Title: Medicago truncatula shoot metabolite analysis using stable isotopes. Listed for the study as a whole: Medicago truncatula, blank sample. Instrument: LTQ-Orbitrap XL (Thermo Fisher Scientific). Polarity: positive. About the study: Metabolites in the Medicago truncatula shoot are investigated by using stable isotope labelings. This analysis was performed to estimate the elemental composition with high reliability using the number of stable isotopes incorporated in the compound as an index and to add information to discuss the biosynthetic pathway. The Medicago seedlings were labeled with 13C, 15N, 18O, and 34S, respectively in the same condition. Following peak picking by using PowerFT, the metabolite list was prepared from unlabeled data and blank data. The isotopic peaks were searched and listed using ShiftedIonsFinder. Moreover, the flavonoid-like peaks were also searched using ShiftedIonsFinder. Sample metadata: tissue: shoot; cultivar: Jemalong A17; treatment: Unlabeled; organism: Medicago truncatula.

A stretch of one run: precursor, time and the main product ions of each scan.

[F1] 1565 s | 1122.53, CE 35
     Peak m/z Intensity [%]
       455.47            34
       473.15            34
       559.30            20
       648.02            22
       665.00            25
       779.18            37
       780.09            29
       787.25            18
       827.16            24
       855.59            18
       890.26            20
       891.12            31
       949.40            33
       990.19            28
       991.14           100
       992.12            20
      1104.80            27
      1107.87            40

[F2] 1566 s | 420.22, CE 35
     Peak m/z Intensity [%]
       207.21             5
       217.31             4
       235.15           100
       253.15            78
       271.16            24
       337.53             3
       338.31             9
       339.15            24
       355.62             3
       356.38            22
       357.12            87
       373.33             4
       375.00            40
       376.29             7
       387.20             5
       400.11             3
       401.26             4
       402.37             5

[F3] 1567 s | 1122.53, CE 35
     Peak m/z Intensity [%]
       437.32            13
       455.24            35
       472.73            27
       473.34            77
       500.71            14
       501.41            32
       518.98            64
       618.99            20
       631.22            18
       647.31            23
       648.82            15
       665.08           100
       677.05            17
       694.79            26
       797.12            19
       822.91            12
       840.86            71
       972.83            24

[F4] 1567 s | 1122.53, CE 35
     Peak m/z Intensity [%]
       379.53            17
       454.38            20
       455.41            38
       473.33            66
       519.11            83
       586.68            24
       665.12           100
       666.55            17
       695.11            36
       745.50            20
       840.31            40
       841.04            31
       875.31            30
       879.25            25
       890.98            37
       972.50            17
       991.00            98
       991.89            24

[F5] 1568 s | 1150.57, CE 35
     Peak m/z Intensity [%]
       393.34            10
       409.39            24
       411.34            11
       427.34            22
       437.27            30
       455.22            54
       473.20           100
       501.21            42
       519.09            13
       563.36            18
       564.38            10
       583.16            15
       631.21            11
       647.38            20
       665.01            17
       883.46            14
       973.41            43
       974.42            41

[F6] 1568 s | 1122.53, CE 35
     Peak m/z Intensity [%]
       376.65            25
       518.13            27
       525.82            22
       666.12            22
       749.89            33
       777.21            70
       785.54            30
       793.03            17
       854.19            21
       895.56            37
       962.37            39
      1051.31            24
      1065.70            28
      1067.03            55
      1070.14            32
      1080.85            61
      1092.33           100
      1106.35            82

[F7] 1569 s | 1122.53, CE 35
     Peak m/z Intensity [%]
       437.30            13
       455.27            28
       473.19           100
       501.12            44
       519.00            65
       618.99            20
       631.05            22
       647.27            22
       648.91            14
       664.40            12
       665.09            93
       677.15            13
       694.93            24
       796.89            21
       822.96            14
       840.20            18
       840.89            72
       972.86            15

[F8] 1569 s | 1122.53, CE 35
     Peak m/z Intensity [%]
       409.53            23
       499.52            29
       519.27            31
       629.07            20
       640.18            18
       743.19            32
       767.29            25
       840.81            58
       879.11            37
       891.08            48
       953.43            19
       972.94            73
       990.43            62
       991.13           100
      1062.98            36
      1078.51            20
      1079.75            21
      1105.19            26

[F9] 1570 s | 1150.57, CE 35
     Peak m/z Intensity [%]
       391.38            13
       409.30            24
       411.47            10
       419.44            11
       427.32            21
       437.34            28
       455.43            39
       473.19           100
       501.30            56
       563.42            27
       564.44            10
       583.29            16
       619.19            16
       631.15            13
       647.28            28
       665.10            18
       973.51            59
       974.57            41

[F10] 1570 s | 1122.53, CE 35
     Peak m/z Intensity [%]
       523.47            39
       556.65            36
       568.70            41
       610.19            47
       707.56            29
       733.43            47
       800.06            40
       802.57            26
       930.41            42
       931.14            39
       948.32            55
       969.85           100
       993.16            37
       994.58            87
      1062.69            44
      1065.86            62
      1088.04            65
      1115.77            67

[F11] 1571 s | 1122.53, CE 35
     Peak m/z Intensity [%]
       455.33            35
       473.15           100
       501.13            41
       518.92            76
       618.98            29
       629.11            12
       631.04            21
       647.43            21
       648.75            17
       664.45            18
       665.21            86
       677.22            15
       695.02            25
       823.06            13
       840.15            16
       841.00            59
       972.89            12
       975.05            15

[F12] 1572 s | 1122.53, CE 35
     Peak m/z Intensity [%]
       378.57            27
       607.13            25
       719.57            27
       778.28            23
       840.98            30
       881.54            28
       891.32            63
       929.63            33
       960.47           100
       961.52            28
       975.42            23
       990.34            42
       991.12            82
       991.72            28
      1022.31            42
      1078.60            23
      1104.31            23
      1105.50            64

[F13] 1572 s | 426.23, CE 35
     Peak m/z Intensity [%]
       335.20             1
       352.46             1
       353.09            16
       363.22             1
       381.38             2
       407.59             2
       408.88           100

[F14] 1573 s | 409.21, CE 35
     Peak m/z Intensity [%]
       161.18             6
       187.21             4
       189.19             9
       205.25             7
       213.20             5
       215.14             7
       217.24             6
       238.00            27
       289.25             7
       317.06             6
       334.98            46
       346.28             5
       353.05           100
       363.36             5
       373.29             4
       376.57             4
       377.25            20
       391.25            56

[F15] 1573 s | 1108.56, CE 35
     Peak m/z Intensity [%]
       450.34           100
       457.65            91
       576.45            65
       707.62            88
       909.55            66
       979.16            59
      1064.19            32

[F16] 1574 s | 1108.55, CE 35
     Peak m/z Intensity [%]
       440.97             8
       455.22            22
       473.24            52
       501.37            27
       518.99            39
       583.17             9
       601.03             9
       618.94            23
       633.19             8
       647.22            30
       650.90             8
       664.97           100
       779.08            11
       797.07            35
       812.86            14
       826.86            30
       958.15            17
       958.85            33

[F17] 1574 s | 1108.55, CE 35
     Peak m/z Intensity [%]
       573.60            14
       619.29            17
       698.16            20
       724.28            17
       728.38            27
       766.88            17
       816.05            10
       884.69            18
       899.26            21
       966.59            12
       979.13            23
       997.54            22
      1060.98           100
      1062.90            93
      1073.78            26
      1076.92            21
      1090.35            62
      1091.31            41

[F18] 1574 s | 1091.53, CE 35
     Peak m/z Intensity [%]
       474.24            13
       615.31            63
       650.23            26
       677.39            18
       710.54            58
       817.03            41
       843.60            28
       853.31            46
       917.48            10
       962.01            25
       974.34            20
       987.50            27
       993.50            57
      1005.98            23
      1044.72            90
      1047.88            23
      1051.44           100
      1073.49            81

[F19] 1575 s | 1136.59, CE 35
     Peak m/z Intensity [%]
       391.41            21
       409.39            20
       411.33            10
       427.40            22
       437.31            26
       455.21            57
       472.70            13
       473.33           100
       483.31            12
       501.31            45
       519.04            10
       583.50            14
       601.17            11
       619.01            17
       647.28            37
       665.09            21
       725.40            53
       726.56            37

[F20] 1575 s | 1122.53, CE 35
     Peak m/z Intensity [%]
       647.41             6
       665.85            18
       703.46            13
       758.19             7
       765.92            16
       777.92            10
       847.45             6
       878.12            14
       879.23            13
       890.03            51
       891.21            10
       950.05             8
       970.14            15
       984.01             7
       990.03           100
       991.10            16
       997.46             6
      1086.58             6

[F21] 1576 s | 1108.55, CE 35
     Peak m/z Intensity [%]
       437.25             9
       440.82             9
       455.45            19
       473.36            53
       500.83             8
       501.45            29
       519.10            47
       618.99            23
       647.29            27
       650.62            11
       664.25             8
       665.14           100
       779.05             7
       796.94            36
       812.72            17
       826.91            32
       928.78            10
       958.90            40

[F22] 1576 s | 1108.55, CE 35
     Peak m/z Intensity [%]
       387.41            18
       437.67            31
       472.75            27
       473.41            32
       501.49            19
       520.08            24
       596.76            32
       647.36            34
       665.14            56
       768.54            24
       826.51            52
       897.50            20
       903.47            17
       958.68            56
      1046.90            25
      1050.65           100
      1062.54            19
      1073.44            17

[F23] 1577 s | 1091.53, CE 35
     Peak m/z Intensity [%]
       581.24            11
       731.30            22
       735.96            12
       738.56           100
       884.93            40
       911.57            11
       934.42            66
       959.66            17
      1018.74            27

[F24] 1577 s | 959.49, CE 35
     Peak m/z Intensity [%]
       313.23            15
       384.08            32
       391.20            26
       397.43            22
       430.32            38
       485.19            23
       607.42            96
       647.64            89
       682.40            28
       721.46            49
       733.67            57
       786.49            16
       797.24            52
       872.97            23
       901.21            97
       941.27           100

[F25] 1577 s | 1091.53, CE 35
     Peak m/z Intensity [%]
       438.52            12
       472.11            23
       572.33            21
       709.75             8
       777.76            14
       787.47            10
       870.09           100
       916.24            12
       980.53            13
      1007.35            32
      1013.09            18
      1073.43            36
      1074.14            13

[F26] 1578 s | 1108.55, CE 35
     Peak m/z Intensity [%]
       441.07             9
       455.38            29
       473.22            73
       501.28            36
       519.10            41
       601.30            10
       619.06            23
       647.36            34
       650.79            10
       664.46            20
       665.18           100
       779.16             9
       796.89            63
       812.55            12
       826.96            32
       928.78            11
       958.16            17
       958.92            50

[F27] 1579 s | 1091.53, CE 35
     Peak m/z Intensity [%]
       487.78            24
       520.25            47
       673.27            39
       735.48            22
       773.66            27
       793.50            47
       803.13            28
       896.36            36
       918.88            40
       928.19            77
      1059.15            73
      1072.94           100
      1073.59            34

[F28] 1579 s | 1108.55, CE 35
     Peak m/z Intensity [%]
       409.33            37
       421.58            62
       440.34            36
       442.05            31
       455.38           100
       500.98            60
       519.47            66
       633.48            36
       646.95            48
       664.95            48
       743.13            37
       779.56            41
       797.16            64
       827.29            97
       884.58            37
       910.80            32
       973.08            97
      1090.87            58

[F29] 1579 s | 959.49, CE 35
     Peak m/z Intensity [%]
       415.78            59
       549.40            58
       574.44            27
       684.38            44
       698.11            16
       720.27            10
       751.44            17
       770.81            28
       783.18            14
       797.64             7
       804.40            10
       905.11            88
       923.43           100
       929.27            48
       941.75            20

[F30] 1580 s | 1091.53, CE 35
     Peak m/z Intensity [%]
       337.35            29
       677.49            39
       686.18            46
       768.03            64
       915.26            41
      1045.92            14
      1060.45           100

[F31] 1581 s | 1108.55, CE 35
     Peak m/z Intensity [%]
       437.28             9
       440.86            12
       455.28            28
       473.29            71
       501.18            33
       519.07            41
       604.88            10
       619.08            27
       646.80             8
       647.43            28
       664.96           100
       796.25            14
       796.94            27
       812.86            12
       826.78            30
       929.08             8
       958.08             8
       958.83            43

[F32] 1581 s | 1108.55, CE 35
     Peak m/z Intensity [%]
       473.28            86
       474.17            41
       501.71            30
       619.16            83
       647.37            83
       662.29            36
       680.73            46
       818.50            53
       908.34            31
       928.25            26
       931.68            39
       947.17            54
       958.44            86
      1047.13            75
      1054.84            32
      1064.54           100
      1090.61            89
      1091.34            24

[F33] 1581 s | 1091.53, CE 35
     Peak m/z Intensity [%]
       456.54            46
       509.31            30
       686.72            89
       739.44            37
       780.25            51
       837.16            32
       843.49            71
       885.33            58
       928.36            74
       944.16            80
      1031.99            28
      1045.18            36
      1047.49            26
      1058.16            44
      1059.38            75
      1061.08            34
      1072.88            92
      1073.60           100

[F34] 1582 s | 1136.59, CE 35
     Peak m/z Intensity [%]
       391.29            13
       393.38             9
       409.35            23
       427.28            13
       437.28            27
       455.31            51
       456.23            10
       473.29           100
       501.30            54
       518.95            12
       565.27            11
       583.25            16
       619.01            22
       633.20            11
       647.29            25
       665.00            22
       725.43            51
       726.50            35

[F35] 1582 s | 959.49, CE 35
     Peak m/z Intensity [%]
       302.05            12
       336.29            15
       476.40            23
       513.42            24
       533.26            19
       607.36            20
       636.87            30
       646.72            16
       687.25            13
       703.20            22
       764.61            22
       797.86            12
       870.21            16
       875.51            45
       897.84            42
       899.61            45
       915.64            31
       941.08           100

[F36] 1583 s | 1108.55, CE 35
     Peak m/z Intensity [%]
       455.33            28
       473.34            46
       501.21            27
       519.06            37
       583.28            10
       601.00             9
       619.08            27
       629.03            11
       647.37            30
       664.06            11
       665.09           100
       796.93            43
       812.74            14
       826.32            11
       826.96            31
       928.66            10
       958.25            13
       958.89            34

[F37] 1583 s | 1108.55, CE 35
     Peak m/z Intensity [%]
       326.47            26
       473.21            35
       629.23            34
       656.29            28
       663.75            24
       665.22            82
       697.54            34
       725.22            38
       761.35           100
       829.21            37
       929.28            71
       933.39            25
       945.51            23
       947.49            28
       959.00            50
      1049.65            26
      1076.35            43
      1091.63            95

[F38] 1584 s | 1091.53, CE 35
     Peak m/z Intensity [%]
       339.61            48
       483.39            51
       593.24            57
       606.47            41
       671.14            44
       753.20            24
       915.93            42
       929.44            45
       949.46           100
       959.95            55
       971.50            27
      1059.19            85
      1061.37            48
      1073.34            65

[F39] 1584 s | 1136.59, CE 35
     Peak m/z Intensity [%]
       391.39            17
       393.45            12
       409.42            19
       411.38            10
       419.45            10
       427.34            16
       437.30            28
       455.28            67
       473.30           100
       501.43            49
       519.05            13
       583.19            18
       601.16            11
       619.06            18
       647.40            44
       665.24            15
       725.41            59
       726.41            35

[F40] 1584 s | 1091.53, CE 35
     Peak m/z Intensity [%]
       346.30            34
       497.58            24
       540.21            32
       613.17            36
       677.36            13
       722.63            12
       773.60            16
       783.37            30
       802.97            35
       839.30            31
       894.39            13
       920.47            46
       921.69            20
       938.72            26
       939.48           100
       980.68            46
      1004.22            26
      1030.90            15

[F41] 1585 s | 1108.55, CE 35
     Peak m/z Intensity [%]
       437.35             7
       455.41            16
       473.23            49
       500.76             7
       501.42            19
       518.53             8
       519.21            29
       583.10             9
       601.14             6
       619.08            28
       647.43            26
       664.99           100
       796.66            24
       797.29            10
       812.64             9
       826.85            37
       958.53            16
       959.16            18

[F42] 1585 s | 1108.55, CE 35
     Peak m/z Intensity [%]
       439.50            27
       440.96            41
       481.49            48
       501.12           100
       518.48            82
       519.24            30
       605.45            28
       647.53            46
       665.23            40
       785.52            28
       816.66            32
       854.77            28
       933.07            48
       988.55            52
      1040.42            53
      1076.34            45
      1077.15            48
      1090.98            47

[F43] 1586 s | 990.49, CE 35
     Peak m/z Intensity [%]
       370.52            39
       449.18            29
       453.17            43
       455.12            47
       473.28            35
       500.29            27
       557.44            69
       587.31            35
       601.25            67
       631.22           100
       637.60            40
       739.42            34
       754.20            74
       780.55            78
       796.99            30
       827.68            99
       840.60            32
       958.35            77

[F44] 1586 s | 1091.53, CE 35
     Peak m/z Intensity [%]
       561.29             9
       617.49            17
       633.31            14
       745.65            26
       884.78            23
       914.30           100
      1001.54            13
      1006.69            52
      1029.48            26
      1031.15            57
      1045.68            25
      1047.55            16
      1055.98            36
      1073.61            20

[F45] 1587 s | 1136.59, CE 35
     Peak m/z Intensity [%]
       391.47            20
       409.36            23
       411.39             9
       419.41            11
       427.45            20
       437.37            35
       455.26            67
       473.22           100
       483.31            12
       501.21            56
       519.06            12
       583.39            26
       619.14            30
       633.39            11
       647.36            51
       665.20            21
       725.46            72
       726.55            46

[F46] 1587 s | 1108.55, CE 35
     Peak m/z Intensity [%]
       455.45            19
       473.19            52
       501.16            34
       518.55            10
       519.20            32
       583.00            13
       601.07             9
       618.90            31
       629.09             9
       647.25            32
       664.28            12
       665.03           100
       796.40            10
       797.02            31
       812.56             8
       826.98            35
       928.75             9
       958.81            44

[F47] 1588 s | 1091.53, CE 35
     Peak m/z Intensity [%]
       407.28            30
       420.45            27
       681.61            44
       728.25            32
       813.31            40
       876.88            56
       898.95            33
       909.88            59
       933.10            29
       971.41            48
       976.37            36
       992.74            53
      1005.22            30
      1041.38            87
      1045.00            92
      1047.90           100
      1072.78            62
      1073.62            54

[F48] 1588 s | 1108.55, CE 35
     Peak m/z Intensity [%]
       481.43            53
       655.33            52
       676.74            54
       691.61            30
       770.06            52
       796.43            30
       840.08            79
       887.33            29
       932.00            45
       933.82            71
       958.00            37
      1003.12            61
      1041.02            61
      1071.87            38
      1073.32            34
      1077.35           100
      1090.20            31
      1091.56            40

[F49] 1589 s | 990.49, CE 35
     Peak m/z Intensity [%]
       295.32            48
       473.10            26
       501.18            37
       519.24            37
       591.34            30
       613.23            65
       619.00            26
       646.52            76
       665.24            38
       683.35            58
       698.02            44
       736.85            66
       796.98            48
       823.41            48
       828.55            39
       860.78            28
       954.72            44
       972.33           100

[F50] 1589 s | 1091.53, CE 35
     Peak m/z Intensity [%]
       485.51            16
       495.71            12
       746.10            25
       798.81            21
       821.86            38
       866.52            16
       912.37            15
       916.21            24
       959.32            29
       994.70            37
      1002.77            16
      1012.61            49
      1048.21            32
      1060.39            15
      1065.80            24
      1073.70            19
      1074.38           100
      1076.15            43

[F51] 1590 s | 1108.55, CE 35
     Peak m/z Intensity [%]
       455.39            21
       473.17            48
       501.38            25
       518.56             9
       519.19            26
       583.31             8
       601.21             7
       618.38             7
       619.07            22
       629.05             8
       647.33            28
       650.79             9
       664.96           100
       760.90             9
       796.93            33
       812.81             9
       826.92            36
       958.87            42

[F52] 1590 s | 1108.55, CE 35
     Peak m/z Intensity [%]
       655.35            31
       699.52            21
       814.47            31
       831.51           100
       854.32            34
       872.62            29
       895.33            32
       946.29            18
       997.22            30
      1046.86            47
      1071.98            52
      1072.76            46
      1073.58            70
      1075.11            30
      1077.17            87
      1088.25            53
      1090.66            31
      1091.61            33

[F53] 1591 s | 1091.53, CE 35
     Peak m/z Intensity [%]
       439.23            35
       458.62            33
       595.39            68
       680.85            27
       729.72            39
       739.26           100
       773.75            25
       783.67            68
       858.40            82
       920.44            48
       937.02            74
      1003.57            90
      1030.67            68
      1045.60            55
      1047.80            50
      1055.55            38
      1072.68            82
      1074.38            67

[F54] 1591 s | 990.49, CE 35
     Peak m/z Intensity [%]
       365.17            14
       408.64            14
       472.95            13
       487.45            22
       505.60            15
       652.46            21
       720.15            21
       752.75            16
       840.69            36
       843.37            27
       850.39            22
       851.03           100
       896.54            19
       945.29            39
       946.96            14
       958.41            40
       960.72            22
       972.61            33

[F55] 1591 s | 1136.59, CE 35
     Peak m/z Intensity [%]
       391.37            15
       409.41            29
       411.49             9
       419.25             9
       427.41            22
       437.31            27
       455.31            71
       473.27           100
       483.29            15
       501.35            62
       518.94            11
       565.04            16
       583.18            29
       618.93            25
       647.41            47
       665.12            20
       725.50            93
       726.54            42

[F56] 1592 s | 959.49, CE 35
     Peak m/z Intensity [%]
       275.02            13
       314.87            35
       417.38            19
       525.48            25
       599.62            21
       729.48            15
       752.25            13
       765.54            13
       767.58            25
       797.29            17
       817.39            14
       820.83            13
       833.12            17
       853.41            18
       884.54            31
       915.13            34
       927.45            44
       941.32           100

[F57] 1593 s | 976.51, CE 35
     Peak m/z Intensity [%]
       335.28            18
       403.98            21
       607.74            15
       766.37            16
       779.61            15
       798.23            19
       801.29            23
       809.62            17
       811.17            14
       915.43            20
       916.46            28
       933.46            22
       942.24            14
       945.07            40
       955.63            19
       958.41            40
       959.26           100
       960.06            17

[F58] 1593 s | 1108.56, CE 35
     Peak m/z Intensity [%]
       308.27            44
       428.47            64
       615.55            50
       622.04            72
       803.14            62
       830.64            35
       838.89            64
       859.36            39
       906.33            57
       910.29            75
       932.03            35
       932.67            50
       992.33            37
      1019.93            58
      1062.34           100
      1064.75            48
      1076.46            76
      1078.42            98

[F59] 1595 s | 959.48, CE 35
     Peak m/z Intensity [%]
       470.80            36
       481.66            28
       632.30            61
       657.37            15
       711.19            22
       739.20            19
       804.39            35
       820.85            49
       841.33            10
       870.21            24
       888.63            84
       894.31            26
       915.48            26
       928.17            40
       941.00           100
       941.65            41
       942.58             8

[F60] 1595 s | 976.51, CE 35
     Peak m/z Intensity [%]
       438.42            29
       449.64            24
       518.80            24
       605.22            24
       618.98            22
       640.66            22
       796.98            44
       815.20           100
       823.50            38
       827.19            40
       933.11            39
       933.73            58
       940.50            41
       944.05            26
       947.24            37
       958.52            39
       959.23            33
       960.17            29

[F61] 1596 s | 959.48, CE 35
     Peak m/z Intensity [%]
       311.40            12
       369.65            13
       376.95            16
       433.97            26
       441.11             7
       511.39            38
       557.58            43
       580.19            62
       626.12             7
       633.20            21
       639.48            21
       733.92            50
       773.08            10
       790.26            34
       898.46            29
       916.68            27
       942.85           100

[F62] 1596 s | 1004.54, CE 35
     Peak m/z Intensity [%]
       391.27             8
       409.47            12
       411.38             5
       427.42             7
       437.53             4
       439.36             5
       455.34            28
       473.22            58
       483.23             4
       501.28            28
       518.80             4
       583.19             9
       618.65             6
       619.27             7
       647.48            20
       665.29            10
       725.49           100
       726.53            46

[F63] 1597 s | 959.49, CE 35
     Peak m/z Intensity [%]
       381.48            32
       437.24            75
       457.49            86
       475.33            33
       553.48            37
       599.63            54
       634.07           100
       648.50            59
       716.00            57
       738.64            88
       747.14            52
       803.68            56
       811.57            39
       873.71            99
       915.39            32
       927.27            46
       941.09            75
       942.15            72

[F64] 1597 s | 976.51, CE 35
     Peak m/z Intensity [%]
       431.48            16
       438.89            23
       473.09            19
       706.33            14
       707.79            15
       762.40            23
       765.39            15
       801.16            13
       809.07            12
       826.19            11
       827.64            16
       846.55            16
       853.08            33
       931.20            25
       932.28            16
       933.24            10
       944.52            23
       959.27           100

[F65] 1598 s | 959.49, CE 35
     Peak m/z Intensity [%]
       383.05            28
       570.29            20
       582.70            40
       584.58            48
       678.32            17
       701.27            69
       719.31            26
       751.52            64
       775.43           100
       796.53            31
       797.72            17
       829.02            41
       854.15            43
       879.79            38
       897.34            76
       899.38            41
       942.39            45
       948.46            92

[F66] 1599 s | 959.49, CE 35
     Peak m/z Intensity [%]
       292.92             9
       413.30            20
       439.37            14
       534.28            16
       656.66            42
       657.43            20
       725.44             8
       752.81            10
       791.47            22
       795.61            17
       873.40            14
       899.49            23
       913.35            11
       915.57           100
       917.33            25
       927.35            29
       931.49            21
       941.21            16

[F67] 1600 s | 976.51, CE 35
     Peak m/z Intensity [%]
       602.88            16
       613.15            21
       620.44            20
       632.11            16
       683.41            23
       693.33            16
       729.68            34
       797.40            31
       806.00            26
       833.45            21
       834.85            19
       899.53            15
       931.22            75
       933.65            48
       947.28            27
       957.22            30
       958.47            46
       959.30           100

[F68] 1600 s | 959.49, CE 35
     Peak m/z Intensity [%]
       415.41            39
       455.24           100
       522.97            32
       588.36            77
       611.57            34
       667.27            39
       723.61            24
       750.34            24
       781.51            24
       798.43            45
       808.59            33
       828.23            29
       897.21            45
       901.35            59
       916.65            83
       928.35            87
       930.11            46
       942.32            36

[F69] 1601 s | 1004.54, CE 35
     Peak m/z Intensity [%]
       391.49             3
       409.51             6
       419.36             3
       427.34             4
       437.40             8
       455.36            15
       473.19            29
       483.38             3
       501.30            12
       519.21             5
       583.29             4
       601.10             3
       619.09            10
       647.36            10
       664.84             7
       725.49           100
       726.47            59
       913.74             3

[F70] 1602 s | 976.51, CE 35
     Peak m/z Intensity [%]
       415.37            40
       684.05            25
       726.22            22
       769.31            33
       787.53            39
       796.64            25
       831.64            25
       866.44            31
       878.17            30
       887.33            64
       897.21            45
       913.18            25
       931.32            37
       935.30            73
       941.42            31
       946.81            22
       959.41           100
       960.10            24

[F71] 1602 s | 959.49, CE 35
     Peak m/z Intensity [%]
       285.40            51
       341.16            70
       393.17            64
       407.01            77
       465.33            86
       501.21            55
       717.36            54
       725.31            54
       773.32            58
       777.60            47
       874.45            81
       893.41            73
       915.64            90
       919.08            61
       922.90            89
       925.84            85
       941.41           100
       943.05            66

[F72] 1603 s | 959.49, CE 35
     Peak m/z Intensity [%]
       421.53            17
       432.58            22
       439.36            15
       518.06            25
       613.54            15
       674.05            16
       726.42            15
       729.38            27
       798.30            23
       825.14            35
       829.31            19
       914.76            24
       915.65            58
       916.50           100
       922.09            22
       928.19            38
       942.27            40
       952.19            39

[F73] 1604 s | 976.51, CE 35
     Peak m/z Intensity [%]
       365.06            43
       373.78            50
       525.46            80
       547.52            35
       551.18            32
       567.37            43
       596.20            45
       603.19            31
       734.79            46
       795.52            40
       814.33            78
       829.49            37
       841.29            32
       911.56           100
       932.41            84
       933.59            72
       957.59            74
       958.91            70

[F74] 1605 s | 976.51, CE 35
     Peak m/z Intensity [%]
       409.00            14
       419.69            16
       447.14            21
       449.52            18
       459.24            18
       492.36            23
       501.05            24
       659.32            16
       717.11            14
       783.44            17
       831.27            26
       927.30            16
       931.23            97
       933.31            38
       945.10            15
       946.99            24
       958.94           100
       960.57            14
